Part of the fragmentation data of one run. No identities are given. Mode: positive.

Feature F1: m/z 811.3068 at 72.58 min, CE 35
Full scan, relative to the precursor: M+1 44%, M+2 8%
M/Z = 246.0753,277.1684,335.4147,369.4302,420.2520,425.3806,428.3258,438.7210,443.9441,468.2545,503.5668,522.0661,554.1317,566.2496,599.2438,641.6829,681.6401,725.0453,731.5616,738.6639,741.3856,751.5200,765.9156,788.8285,793.5902,794.6016
Relative = 0.305,0.292,0.430,0.098,0.092,0.351,0.356,0.062,0.415,0.302,0.080,0.157,0.098,0.373,0.400,0.146,0.092,0.263,0.146,0.100,0.267,0.961,0.351,0.189,1.000,0.637

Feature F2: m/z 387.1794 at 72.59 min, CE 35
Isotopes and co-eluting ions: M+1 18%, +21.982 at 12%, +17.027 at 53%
M/Z = 119.0217,120.0448,126.9921,127.9538,129.0958,137.0180,147.1786,174.8782,205.2565,233.0381,235.2213,246.9511,263.1085,263.9232,264.9863,266.2138,267.1231,281.1884,282.1387,283.0480,283.7086,285.0390,342.9026,347.6657,353.1943,371.2461,372.3549,380.2976
Relative = 0.534,0.268,0.697,0.275,0.188,0.111,0.090,0.084,0.125,0.225,0.094,0.118,0.123,0.207,0.747,0.100,0.347,0.087,0.794,1.000,0.090,0.118,0.142,0.127,0.095,0.573,0.148,0.163

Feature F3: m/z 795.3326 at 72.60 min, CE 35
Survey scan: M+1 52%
M/Z = 404.2432,409.2224,410.3427,469.2764,486.0704,525.2626,536.6747,597.0146,629.5156,637.6768,645.2149,666.6266,675.1412,696.5971,719.8287,721.6072,723.7446,726.9086,727.7307,747.7026,749.9547,753.4930,760.1495,776.8379,777.8369,778.7891
Relative = 0.033,1.000,0.355,0.034,0.041,0.033,0.064,0.033,0.037,0.034,0.033,0.067,0.036,0.112,0.040,0.059,0.097,0.081,0.059,0.101,0.055,0.061,0.198,0.062,0.108,0.067

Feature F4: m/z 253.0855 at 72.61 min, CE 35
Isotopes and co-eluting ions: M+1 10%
M/Z = 128.9901,140.9591,150.9568,151.9770,157.0979,166.9295,197.1084,207.0923,225.1173,238.1285,239.1773
Relative = 0.078,0.035,1.000,0.079,0.038,0.032,0.063,0.032,0.097,0.137,0.083

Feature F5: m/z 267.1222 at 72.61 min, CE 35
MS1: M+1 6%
M/Z = 81.0102,90.9956,93.0198,104.9940,111.0111,120.9802,128.9192,146.9170,249.2050
Relative = 0.036,0.053,0.074,0.276,0.059,1.000,0.213,0.309,0.050

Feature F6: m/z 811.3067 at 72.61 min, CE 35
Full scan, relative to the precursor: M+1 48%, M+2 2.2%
M/Z = 349.4124,365.3984,386.3422,424.4025,426.3472,441.1946,467.3241,469.2686,482.5601,492.1987,497.4382,531.6635,544.5169,552.2805,584.1490,590.4861,618.8436,623.5777,675.2086,688.5100,751.5642,753.1780,762.6237,776.2014,785.2819,793.6979,794.7086,797.5595
Relative = 0.168,0.205,0.300,0.104,0.378,0.167,0.164,0.276,0.278,0.072,0.142,0.085,0.104,0.148,0.269,0.162,0.316,0.156,0.269,0.531,0.117,0.117,0.129,0.433,0.207,0.776,1.000,0.524

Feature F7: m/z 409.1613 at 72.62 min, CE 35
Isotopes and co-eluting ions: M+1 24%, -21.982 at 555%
M/Z = 245.2570,289.0909,290.2007,349.3889,368.0361,379.2992,380.1312,391.3326,392.3341
Relative = 0.065,1.000,0.169,0.041,0.049,0.048,0.034,0.159,0.110

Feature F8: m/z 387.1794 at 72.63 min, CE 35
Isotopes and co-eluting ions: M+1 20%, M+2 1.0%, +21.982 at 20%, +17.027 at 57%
M/Z = 119.0400,127.0020,137.1064,144.9642,203.0995,233.0057,245.0916,263.0897,265.2149,281.1702,369.1353
Relative = 0.379,0.365,0.149,0.114,0.040,0.229,0.124,0.714,0.316,1.000,0.133

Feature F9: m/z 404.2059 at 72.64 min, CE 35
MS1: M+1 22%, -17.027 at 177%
M/Z = 387.0466
Relative = 1.000

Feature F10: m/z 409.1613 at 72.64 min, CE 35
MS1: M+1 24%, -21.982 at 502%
M/Z = 229.1233,289.1949,290.1408,348.0529,351.2357,379.2518,390.4475
Relative = 0.035,1.000,0.043,0.073,0.046,0.126,0.291

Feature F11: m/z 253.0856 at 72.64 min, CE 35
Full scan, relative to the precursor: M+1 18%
M/Z = 128.9556,150.9730,151.9183,165.1317,166.9616,178.9929,197.0631,225.2478,235.0463,238.1219,239.0107
Relative = 0.122,1.000,0.135,0.032,0.059,0.043,0.030,0.112,0.030,0.190,0.061

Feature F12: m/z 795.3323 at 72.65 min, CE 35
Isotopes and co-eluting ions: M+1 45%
M/Z = 293.2838,351.2961,409.2591,410.2006,412.2437,465.4313,507.9221,535.1778,625.1205,640.2978,641.3537,645.1028,663.7258,675.6472,677.0372,678.8129,697.0764,716.4730,725.0800,776.5948,778.0140,778.6389,786.1252,792.8207
Relative = 0.035,0.051,1.000,0.549,0.071,0.135,0.041,0.078,0.119,0.032,0.120,0.170,0.043,0.164,0.123,0.150,0.072,0.083,0.084,0.293,0.263,0.164,0.051,0.255

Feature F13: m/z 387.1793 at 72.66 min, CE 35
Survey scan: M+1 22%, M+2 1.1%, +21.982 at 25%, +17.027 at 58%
M/Z = 118.9625,127.0373,137.0718,145.0345,203.0041,214.9186,233.0554,245.0705,263.0609,265.1363,281.1019,369.2394
Relative = 0.316,0.354,0.120,0.119,0.055,0.040,0.201,0.170,0.505,0.350,1.000,0.118

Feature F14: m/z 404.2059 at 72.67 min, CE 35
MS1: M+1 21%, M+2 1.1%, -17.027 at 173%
M/Z = 387.0592
Relative = 1.000

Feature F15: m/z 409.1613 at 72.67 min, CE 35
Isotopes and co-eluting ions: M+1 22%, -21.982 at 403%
M/Z = 169.0060,229.0098,289.2056,348.2803,349.1790,351.0243,372.6996,379.1971,390.3806,391.2469,400.2342
Relative = 0.033,0.035,1.000,0.063,0.059,0.044,0.039,0.122,0.363,0.256,0.033

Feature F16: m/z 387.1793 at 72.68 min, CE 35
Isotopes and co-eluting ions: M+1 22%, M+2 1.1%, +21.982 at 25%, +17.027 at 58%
M/Z = 118.9865,120.0215,127.0319,128.0860,137.1602,138.1714,145.0194,146.0757,173.0279,202.8857,233.0373,234.1057,245.1445,246.2471,263.1586,264.1093,265.1419,266.1525,281.0971,282.1266,283.2765,296.3602,327.2687,339.3628,342.0807,369.3227,370.2728
Relative = 0.435,0.132,0.485,0.076,0.102,0.036,0.141,0.051,0.031,0.105,0.260,0.112,0.169,0.101,0.491,0.249,0.263,0.162,1.000,0.792,0.031,0.084,0.065,0.040,0.037,0.100,0.194

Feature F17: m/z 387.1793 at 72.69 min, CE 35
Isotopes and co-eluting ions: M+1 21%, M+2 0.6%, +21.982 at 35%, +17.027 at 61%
M/Z = 118.9945,126.9056,137.0563,144.9082,202.9514,214.9211,223.2059,232.9194,245.1128,263.0949,265.1783,281.0661,369.2092
Relative = 0.314,0.400,0.135,0.150,0.049,0.036,0.047,0.218,0.173,0.579,0.354,1.000,0.127

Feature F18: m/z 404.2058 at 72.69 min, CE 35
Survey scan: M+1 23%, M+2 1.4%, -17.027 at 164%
M/Z = 387.0538
Relative = 1.000

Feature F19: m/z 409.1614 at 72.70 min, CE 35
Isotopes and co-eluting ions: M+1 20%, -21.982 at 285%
M/Z = 168.9344,289.1349,290.1614,349.1924,351.3173,368.0259,373.1971,379.2357,390.4263,391.4352,400.0093
Relative = 0.034,1.000,0.033,0.073,0.082,0.038,0.059,0.102,0.574,0.255,0.047

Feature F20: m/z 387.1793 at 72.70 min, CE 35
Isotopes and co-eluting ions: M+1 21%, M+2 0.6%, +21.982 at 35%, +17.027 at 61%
M/Z = 119.0582,120.0815,127.0921,127.9662,137.0129,138.0045,144.9341,203.2137,215.0986,215.8502,232.9087,234.0410,245.0446,246.0406,263.2603,264.1132,265.1826,266.1505,281.0808,282.1610,315.9519,327.8149,335.2280,345.3234,347.0428,365.3099,370.0598,370.8441
Relative = 0.472,0.177,0.588,0.283,0.148,0.087,0.237,0.057,0.075,0.060,0.145,0.280,0.093,0.187,0.396,0.790,0.183,0.302,0.883,1.000,0.053,0.076,0.053,0.055,0.051,0.054,0.298,0.101

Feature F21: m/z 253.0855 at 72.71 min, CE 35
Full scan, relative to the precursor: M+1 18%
M/Z = 103.0651,128.9961,130.0811,150.9916,152.0078,167.0692,169.0621,179.1973,197.0808,225.0780,238.0513,239.0091,251.2493,253.0885
Relative = 0.007,0.022,0.006,0.192,0.023,0.006,0.009,0.010,0.008,0.014,0.031,0.006,0.006,1.000

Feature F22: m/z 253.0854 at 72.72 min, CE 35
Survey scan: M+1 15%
M/Z = 128.9047,150.9972,151.9836,197.1698,225.1878,226.1970,238.0546
Relative = 0.094,1.000,0.147,0.040,0.079,0.030,0.202

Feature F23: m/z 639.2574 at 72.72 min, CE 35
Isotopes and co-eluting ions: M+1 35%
M/Z = 253.0595,422.9343,437.0144,569.3072,593.0602,602.7325,620.6632,621.4317
Relative = 1.000,0.036,0.036,0.033,0.056,0.037,0.205,0.109

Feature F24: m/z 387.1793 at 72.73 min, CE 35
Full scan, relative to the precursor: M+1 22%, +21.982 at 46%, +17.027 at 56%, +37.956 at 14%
M/Z = 118.9791,119.9635,127.0394,128.0475,136.9652,138.0425,145.0034,215.1225,233.0554,234.0417,244.9933,246.2069,262.9442,264.0417,266.1073,269.2658,281.2374,282.0933,284.2337,293.3293,296.3461,329.3185,332.1209,335.0548,346.7157,369.4206,370.2650,371.3409
Relative = 0.270,0.124,0.346,0.191,0.139,0.060,0.306,0.056,0.127,0.159,0.060,0.094,0.352,0.563,0.263,0.080,0.644,1.000,0.080,0.053,0.089,0.049,0.061,0.054,0.056,0.107,0.443,0.086

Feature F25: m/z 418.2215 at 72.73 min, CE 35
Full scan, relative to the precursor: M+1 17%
M/Z = 267.0795,281.0909,369.2057,387.1407,400.2525
Relative = 0.032,0.063,0.047,1.000,0.044

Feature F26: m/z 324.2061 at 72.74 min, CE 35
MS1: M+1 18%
M/Z = 212.1461,268.1840
Relative = 0.037,1.000

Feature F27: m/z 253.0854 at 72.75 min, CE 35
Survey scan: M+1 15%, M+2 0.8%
M/Z = 128.9608,150.9882,151.9642,166.0508,179.1872,197.1460,226.2733,238.0869,239.1406
Relative = 0.143,1.000,0.150,0.038,0.036,0.067,0.044,0.189,0.061

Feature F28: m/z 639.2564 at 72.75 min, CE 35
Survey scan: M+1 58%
M/Z = 253.0806,457.3031,468.7966,527.4464,565.6345,579.8982,595.1492,597.6312,602.5530,606.6556,609.7651,615.8173,616.4340,620.6994,621.7781
Relative = 1.000,0.034,0.031,0.037,0.034,0.032,0.047,0.063,0.040,0.054,0.088,0.060,0.061,0.161,0.085

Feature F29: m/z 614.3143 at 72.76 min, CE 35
M/Z = 310.2836,333.3210,362.1395,370.9023,403.2372,425.3190,458.8008,481.4725,483.8284,493.4454,510.8903,524.3852,539.5342,544.5445,552.3273,554.4699,558.5008,559.3536,569.8569,572.1429,573.1918,579.5702,592.2311,595.6194,596.5149,602.0957,604.5942,605.8253
Relative = 0.182,0.193,0.151,0.173,0.429,0.246,0.347,0.296,0.193,0.142,0.355,0.193,0.177,0.166,0.220,0.315,0.187,0.237,0.189,0.439,0.173,0.139,0.179,1.000,0.489,0.221,0.241,0.405

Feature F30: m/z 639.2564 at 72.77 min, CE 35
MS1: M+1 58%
M/Z = 218.9066,234.8511,253.1055,254.2584,265.2058,309.3193,326.2831,331.0163,344.9295,387.6938,405.1473,407.3221,425.3275,483.5269,521.7380,522.9122,546.3917,567.6545,600.2347,602.2821,604.2827,612.1497,619.0323,621.5931,622.3706,623.0944,630.7455,635.6420
Relative = 0.043,0.050,1.000,0.382,0.048,0.047,0.055,0.046,0.073,0.060,0.039,0.063,0.067,0.097,0.093,0.095,0.094,0.039,0.112,0.097,0.044,0.060,0.076,0.533,0.074,0.258,0.148,0.100

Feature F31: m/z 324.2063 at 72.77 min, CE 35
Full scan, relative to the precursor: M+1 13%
M/Z = 268.1731
Relative = 1.000

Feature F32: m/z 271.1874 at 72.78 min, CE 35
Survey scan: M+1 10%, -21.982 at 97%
M/Z = 129.1171,137.1478,139.0530,143.0119,155.0801,157.0860,169.0839,170.8207,183.0427,196.9108,214.8751,221.1242,235.1180,242.2144,243.2720,253.0923
Relative = 0.056,0.048,0.043,0.055,0.070,0.059,0.084,0.042,0.072,0.037,0.039,0.127,0.030,0.046,0.052,1.000

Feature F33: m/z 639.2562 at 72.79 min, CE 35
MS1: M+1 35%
M/Z = 253.1870,371.1599,386.2302,579.4734,593.4704,595.2355,598.1636,602.8506,620.2047,621.3942,630.0645
Relative = 1.000,0.069,0.034,0.047,0.040,0.048,0.053,0.058,0.055,0.217,0.055

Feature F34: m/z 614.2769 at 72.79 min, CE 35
M/Z = 253.9780,333.3030,354.2090,412.1971,427.4885,466.1229,472.3297,475.4309,484.3198,521.4460,526.5859,545.0049,547.1406,548.8062,554.9630,555.5749,567.7308,568.7523,572.6553,577.2757,581.6433,582.4711,593.0117,593.6407,595.7680,596.4500,604.9941,605.8549
Relative = 0.206,0.155,0.220,0.149,0.158,0.220,0.294,0.470,0.265,0.167,0.279,0.374,0.155,0.511,0.215,0.367,0.192,0.167,0.319,0.418,0.162,0.504,0.418,0.146,1.000,0.436,0.302,0.145

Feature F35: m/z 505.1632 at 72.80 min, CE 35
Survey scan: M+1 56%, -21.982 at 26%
M/Z = 253.0749,255.3193,263.3039,269.0557,277.1716,283.2541,297.1686,303.1581,305.1042,312.0010,319.2649,336.3184,337.2940,355.7247,413.9007,416.9400,439.4685,442.1571,443.5336,459.3293,461.3893,464.4411,467.0617,469.1194,486.3495,487.4105,489.0301,491.5797
Relative = 1.000,0.077,0.088,0.084,0.048,0.090,0.166,0.208,0.072,0.173,0.057,0.109,0.056,0.089,0.055,0.049,0.138,0.088,0.459,0.190,0.053,0.087,0.141,0.304,0.337,0.603,0.168,0.096

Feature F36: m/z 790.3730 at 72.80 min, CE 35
M/Z = 269.0561,316.2285,395.4086,442.4578,463.1008,467.1946,485.3530,493.5624,537.6238,538.2982,546.3627,559.8013,573.0920,591.7449,605.7260,659.0943,669.6321,681.5998,708.8616,710.2416,733.9678,744.2325,771.7994,772.5387,773.5386,775.0729,777.0541
Relative = 0.257,0.104,0.076,0.423,0.443,0.280,0.116,0.097,0.110,0.393,0.076,0.208,0.965,0.111,0.267,0.359,0.135,0.996,1.000,0.726,0.115,0.196,0.250,0.793,0.163,0.417,0.188

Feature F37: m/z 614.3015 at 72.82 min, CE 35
M/Z = 225.0840,252.9463,254.0909,279.1333,319.1623,338.2098,362.2554,383.3950,422.6560,427.0983,441.3954,449.9854,455.8259,499.2516,517.0046,533.4177,550.9601,555.8600,567.9852,570.5553,577.9278,578.6287,582.7449,588.0374,595.6212,596.6840,605.9935,608.2488
Relative = 0.095,0.097,0.102,0.100,0.095,0.189,0.091,0.196,0.146,0.143,0.217,0.229,0.177,0.097,0.111,0.122,0.156,0.219,0.745,0.389,0.162,0.193,0.418,0.101,1.000,0.384,0.275,0.124

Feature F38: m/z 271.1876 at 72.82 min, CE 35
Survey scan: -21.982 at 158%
M/Z = 77.0540,108.8447,142.9835,144.9709,146.9657,155.1720,157.8635,159.0159,161.0733,164.9263,179.0781,182.9303,187.1542,189.1580,190.1116,221.1656,225.1830,229.9465,235.2264,247.8784,253.1493,254.1649,258.1840
Relative = 0.036,0.042,0.064,0.056,0.168,0.083,0.040,0.074,0.035,0.055,0.038,0.052,0.078,0.032,0.083,0.193,0.081,0.081,0.073,0.046,1.000,0.105,0.074

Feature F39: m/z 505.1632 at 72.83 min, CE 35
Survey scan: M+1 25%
M/Z = 253.1956,254.8799,313.2119,321.2126,379.1536,391.1065,407.2644,412.2582,431.3638,433.2376,445.2021,446.3808,447.4993,455.4991,459.1671,461.4185,468.4057,469.1306,477.0612,478.2389,486.7444,487.5099,489.0567,496.7709
Relative = 1.000,0.049,0.057,0.049,0.059,0.140,0.062,0.035,0.068,0.037,0.053,0.069,0.052,0.049,0.189,0.067,0.102,0.036,0.090,0.183,0.347,0.260,0.038,0.038

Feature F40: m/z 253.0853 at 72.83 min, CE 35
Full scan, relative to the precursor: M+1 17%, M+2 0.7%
M/Z = 103.0374,129.0049,129.9454,150.9894,151.9168,153.0141,155.1530,158.0367,180.1989,186.1883,196.9012,198.2095,213.9960,226.1625,237.1219,239.1882,240.1832
Relative = 0.039,0.050,0.125,1.000,0.748,0.170,0.036,0.031,0.037,0.069,0.041,0.082,0.031,0.215,0.033,0.276,0.051

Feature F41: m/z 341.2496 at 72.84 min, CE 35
M/Z = 120.9742,135.0555,323.2698
Relative = 0.037,0.045,1.000

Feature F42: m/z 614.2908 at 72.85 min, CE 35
M/Z = 253.9288,302.9186,325.2073,362.0330,383.0234,433.7952,457.3872,469.1682,487.4013,509.4197,510.5831,518.5297,522.8702,550.1047,553.3992,555.1314,558.8653,565.6797,567.3901,568.3659,569.5059,572.0860,578.1435,591.2462,592.0477,595.6022,596.3060,597.4926
Relative = 0.187,0.125,0.168,0.502,0.208,0.168,0.289,0.195,0.158,0.174,0.158,0.121,0.187,0.404,0.166,0.193,0.123,0.141,0.123,0.344,0.246,0.158,0.143,0.170,0.313,0.699,1.000,0.151

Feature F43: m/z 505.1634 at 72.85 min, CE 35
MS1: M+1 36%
M/Z = 149.0786,251.0723,253.1082,310.1647,318.2830,325.2066,325.8125,341.9332,357.1516,367.6722,372.3940,410.2158,423.4916,435.3557,442.3898,445.3366,459.0408,462.1833,469.4576,477.8605,482.1692,486.4702
Relative = 0.054,0.098,1.000,0.034,0.055,0.035,0.055,0.039,0.119,0.031,0.085,0.037,0.101,0.050,0.034,0.073,0.071,0.079,0.077,0.052,0.047,0.257

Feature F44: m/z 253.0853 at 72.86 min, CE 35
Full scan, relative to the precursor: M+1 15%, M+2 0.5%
M/Z = 91.0303,129.0532,130.0405,131.0157,151.0309,152.1156,152.9398,168.1660,170.0826,180.1244,186.0726,195.2093,197.1013,198.1736,214.0360,226.1941,237.2938,239.1718,240.2679
Relative = 0.031,0.119,0.150,0.034,0.893,1.000,0.363,0.082,0.049,0.044,0.040,0.037,0.034,0.062,0.046,0.227,0.050,0.165,0.089

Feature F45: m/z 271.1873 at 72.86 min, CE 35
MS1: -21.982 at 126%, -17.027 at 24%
M/Z = 167.0937,169.0752,194.9108,215.0294,217.0567,219.0252,221.2166,227.2792,235.2123,253.2396,254.0165
Relative = 0.121,0.333,0.911,0.545,0.193,0.247,0.867,0.760,0.318,1.000,0.317

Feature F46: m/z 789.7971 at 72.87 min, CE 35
M/Z = 233.0618,373.4238,387.1870,407.1275,510.5258,511.8179,537.1857,538.1073,575.1191,591.0745,605.0512,657.4589,662.7547,664.1321,671.7307,716.0894,738.7258,744.0726,745.3620,746.3643,748.3738,753.5374,760.1041,765.7189,768.7827,771.3729,772.0180,772.7348
Relative = 0.073,0.240,0.129,0.205,0.270,0.101,0.190,0.112,0.178,0.175,0.494,0.360,0.374,0.156,0.132,0.352,0.081,0.864,0.205,0.130,0.380,0.191,0.162,0.080,0.306,1.000,0.659,0.081

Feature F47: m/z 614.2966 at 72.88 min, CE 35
M/Z = 252.9920,254.0069,339.3265,361.3214,362.3771,381.1324,395.0096,399.3869,425.2593,456.2155,480.1967,486.9358,490.0369,496.8678,511.3961,515.3669,525.4818,527.4257,534.8895,539.3012,559.4326,568.0829,577.9749,586.8068,595.5039,596.4119,597.3124,604.7255
Relative = 0.165,0.127,0.159,0.139,0.209,0.305,0.465,0.139,0.294,0.250,0.156,0.159,0.223,0.352,0.235,0.367,0.150,0.279,0.168,0.170,0.141,0.604,0.522,0.247,1.000,0.662,0.429,0.408

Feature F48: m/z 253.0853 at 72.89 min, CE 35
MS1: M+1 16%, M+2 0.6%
M/Z = 105.0932,128.9823,130.0700,150.9930,152.0107,153.0548,153.9789,166.9719,167.9756,170.0362,198.2267,210.9166,226.1343,227.0608,239.0222,240.0197,240.9811
Relative = 0.062,0.138,0.121,1.000,0.966,0.266,0.033,0.037,0.046,0.066,0.035,0.061,0.072,0.064,0.401,0.160,0.041

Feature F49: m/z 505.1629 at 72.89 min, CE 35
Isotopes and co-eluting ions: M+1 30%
M/Z = 238.1477,253.2964,254.2615,271.1173,282.3328,303.2061,313.2408,322.1602,334.0817,363.4434,365.2439,367.4446,370.9538,375.1057,380.1971,386.2683,389.4466,396.4624,406.4553,411.3460,414.1761,444.1402,460.2268,469.7029,487.1720,487.8234,488.5186,497.3286
Relative = 0.118,0.732,0.657,0.073,0.141,0.155,0.068,0.104,0.076,0.081,0.154,0.073,0.135,0.085,0.192,0.082,0.098,0.144,0.116,0.096,0.076,0.111,0.068,0.284,0.101,1.000,0.307,0.161

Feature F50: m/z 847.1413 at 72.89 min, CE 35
M/Z = 569.3552,594.0798,595.1174,596.1688,704.5627,718.0104,719.7201,720.4150,726.2331,728.5542,755.8316,783.9533,800.5746,804.9240,809.7143,818.5132,820.0585,828.0324
Relative = 0.073,1.000,0.978,0.528,0.064,0.040,0.050,0.160,0.090,0.031,0.042,0.051,0.048,0.051,0.047,0.056,0.036,0.046

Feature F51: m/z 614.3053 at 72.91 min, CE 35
M/Z = 236.9142,271.1101,279.2430,321.3012,332.2810,358.2404,361.3284,362.2390,441.3351,469.7938,478.8346,487.3910,488.1556,500.2740,509.4227,537.8337,553.4052,555.8465,567.9716,568.6301,569.3069,573.0938,576.3839,578.2578,594.9057,595.9279,596.8143,604.7770
Relative = 0.143,0.177,0.130,0.146,0.109,0.120,0.247,0.186,0.185,0.239,0.194,0.314,0.278,0.134,0.110,0.122,0.390,0.136,0.303,0.117,0.221,0.307,0.139,0.112,0.186,1.000,0.226,0.183

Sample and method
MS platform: LTQ-FT (Thermo Fisher Scientific)
Sample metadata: blank injection
Project: LC-MS analysis of parsley
Accession: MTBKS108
